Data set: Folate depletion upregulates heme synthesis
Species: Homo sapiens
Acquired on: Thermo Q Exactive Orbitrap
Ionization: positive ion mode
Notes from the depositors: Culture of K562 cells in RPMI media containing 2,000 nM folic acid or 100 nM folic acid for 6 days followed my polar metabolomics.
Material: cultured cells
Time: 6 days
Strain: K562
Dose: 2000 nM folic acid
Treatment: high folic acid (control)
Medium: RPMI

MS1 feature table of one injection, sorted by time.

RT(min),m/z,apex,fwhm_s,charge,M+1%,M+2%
3.36,189.040,8.7e5,17,-,-,-
3.36,457.134,8.1e5,17,-,-,-
3.36,221.077,7.2e5,15,-,-,-
3.36,340.124,6.8e5,15,-,-,-
3.36,266.114,6.5e5,17,-,-,-
3.36,564.120,6.3e5,22,1,32,-
3.36,306.118,4.8e5,30,-,-,-
3.36,271.064,4.5e5,19,-,-,-
3.36,391.140,4.3e5,13,-,-,-
3.36,194.083,3.7e5,19,-,-,-
3.36,111.008,2.6e5,9,-,-,-
3.36,236.077,2.4e5,26,-,-,-
3.36,255.061,2.3e5,9,-,-,-
3.36,404.119,2.2e5,13,-,-,-
3.36,305.098,2.2e5,22,-,-,-
3.36,315.082,2.1e5,9,-,-,-
3.36,361.075,2.0e5,13,-,-,-
3.36,118.050,1.7e5,9,-,-,-
3.40,272.061,1.6e6,19,-,-,-
3.40,200.056,1.2e6,24,-,-,-
3.40,185.083,1.1e6,15,-,-,-
3.40,516.099,7.2e5,21,-,-,-
3.40,283.044,6.9e5,17,-,-,-
3.40,483.168,6.5e5,13,-,-,-
3.40,294.099,6.5e5,11,-,-,-
3.40,364.105,6.1e5,11,-,-,-
3.40,143.034,6.0e5,19,-,-,-
3.40,249.078,5.1e5,13,-,-,-
3.40,429.103,4.5e5,9,-,-,-
3.40,255.034,4.1e5,15,-,-,-
3.40,322.131,3.8e5,11,-,-,-
3.40,464.158,3.7e5,15,-,-,-
3.40,345.079,3.0e5,11,-,-,-
3.40,746.569,2.7e5,13,-,-,-
3.40,329.050,2.4e5,17,-,-,-
3.44,119.034,1.4e6,13,-,-,-
3.44,484.165,1.3e6,13,-,-,-
3.44,512.196,1.0e6,13,-,-,-
3.44,225.048,1.0e6,15,-,-,-
3.44,245.077,9.4e5,43,-,-,-
